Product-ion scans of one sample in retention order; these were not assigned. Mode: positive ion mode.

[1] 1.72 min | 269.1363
105.034:12
107.032:3
107.049:7
107.086:6
123.045:4
135.117:11
138.024:4
149.060:5
153.128:8
155.037:4
158.943:4
159.837:4
194.788:4
205.097:9
207.077:6
208.071:4
235.133:5
251.103:7
269.136:100

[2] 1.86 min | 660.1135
70.066:2
162.055:2
220.029:4
238.039:11
246.008:11
256.050:3
264.018:100
265.022:7
282.029:54
283.033:5
453.061:38
454.065:8
471.072:3

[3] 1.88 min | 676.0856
70.065:8
126.863:6
162.055:16
201.040:7
219.970:12
221.986:7
233.985:14
236.001:9
237.981:10
264.019:11
310.254:6
351.043:10
353.059:13
377.022:7
378.030:22
379.038:42
380.742:6
381.054:28
382.059:7
396.040:11
397.048:21
399.064:12
423.028:29
424.034:14
425.041:14
426.042:7
469.034:100
470.035:19

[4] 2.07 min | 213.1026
70.066:5
71.050:4
88.076:4
93.070:6
95.049:5
95.086:6
97.065:5
99.044:5
105.070:11
107.086:6
109.065:6
113.060:5
133.102:11
137.060:5
141.055:6
150.063:5
151.075:9
151.112:5
155.070:7
168.102:9
169.086:4
177.091:4
179.071:6
184.076:7
194.082:6
194.117:6
195.102:5
213.102:100

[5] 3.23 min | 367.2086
67.055:18
79.055:15
81.070:27
85.065:14
93.070:22
95.086:30
105.070:27
107.086:30
109.101:13
119.086:22
121.101:28
126.022:34
131.086:16
133.101:23
135.081:13
135.117:16
137.096:14
145.101:18
147.117:13
194.118:27
269.191:14
287.201:18
290.176:18
297.222:14
315.196:14
330.207:31
333.206:16
367.210:100

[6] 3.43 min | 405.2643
81.070:100
86.097:56
90.055:47
93.070:70
95.086:99
105.070:42
107.086:68
109.065:42
109.101:85
119.086:56
120.081:78
121.101:83
123.117:69
126.022:41
133.101:51
135.081:36
135.117:37
137.096:35
139.112:41
145.102:52
147.117:50
159.117:49
233.165:52
335.221:39
351.234:52
353.250:36
369.243:55
387.253:45

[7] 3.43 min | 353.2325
67.055:29
69.070:39
81.070:91
93.070:46
95.049:32
95.086:83
99.044:27
105.070:26
107.086:60
109.101:75
119.086:48
120.081:39
121.101:56
123.081:44
123.117:81
125.096:39
133.101:36
135.081:30
135.117:29
137.096:36
139.112:47
145.102:31
147.117:27
149.096:30
159.117:26
175.148:31
293.211:30
353.230:100

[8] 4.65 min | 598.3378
81.070:2
107.086:2
145.102:2
146.060:21
162.055:100
163.058:9
174.055:10
190.050:35
191.054:4
192.066:23
208.061:85
209.064:8
355.264:19
356.267:5

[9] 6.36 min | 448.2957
57.070:3
67.055:2
69.070:3
81.070:3
95.086:3
108.055:5
109.101:3
133.101:2
149.096:10
151.076:6
172.050:6
175.110:3
176.118:4
189.128:5
195.065:7
209.081:4
223.096:6
237.112:7
243.172:5
251.128:4
295.167:4
296.175:6
299.235:82
300.238:16
309.182:4
363.230:7
364.234:3
448.295:100

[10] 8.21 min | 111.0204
58.066:5
69.045:2
70.066:2
77.999:4
78.999:3
87.004:24
88.004:100
89.002:41
97.010:40
98.007:17

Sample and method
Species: Mus musculus
Mass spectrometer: Q Exactive
Preparation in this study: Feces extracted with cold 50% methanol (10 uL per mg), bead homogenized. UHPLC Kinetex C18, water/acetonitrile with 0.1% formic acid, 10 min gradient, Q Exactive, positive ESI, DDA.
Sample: method: C18 positive mode DDA Q Exactive; material: feces
Title: Maternal Infant Mouse Antibiotics
Tags: antibiotics, milk
